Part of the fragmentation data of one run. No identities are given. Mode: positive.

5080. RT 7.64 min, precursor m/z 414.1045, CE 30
234.0408:100 130.9774:21 126.0525:3 116.0706:2

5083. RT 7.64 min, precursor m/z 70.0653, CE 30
70.0653:100 68.0497:2

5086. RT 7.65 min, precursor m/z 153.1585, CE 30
153.1585:100 85.0285:6

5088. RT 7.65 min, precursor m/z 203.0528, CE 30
203.0528:100 140.0711:1

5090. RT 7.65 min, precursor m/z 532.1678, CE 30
321.1158:100 234.0409:31 130.9774:7

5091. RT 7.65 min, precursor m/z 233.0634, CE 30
233.0635:100 86.0964:1 143.0316:1 215.0524:1

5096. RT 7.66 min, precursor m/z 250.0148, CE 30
250.0148:100 146.9514:23 232.1189:4 142.0271:1

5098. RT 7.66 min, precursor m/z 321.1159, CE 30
321.1158:100 80.2751:1

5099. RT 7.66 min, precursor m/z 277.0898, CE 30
277.0896:100 277.0177:1

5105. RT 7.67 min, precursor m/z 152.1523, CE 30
152.1523:100 65.1093:19 67.1234:16 66.1156:4

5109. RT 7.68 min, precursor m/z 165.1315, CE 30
165.1314:100 103.0391:14 105.1103:3 85.0285:2

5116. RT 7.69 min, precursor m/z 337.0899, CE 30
337.0898:100

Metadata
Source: Arabidopsis thaliana
Acquired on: Thermo Q Exactive HF hybrid Orbitrap
Method: HILIC amide, positive mode
Material: plant tissue
Project: Arabidopsis Nit1 knockout metabolomics
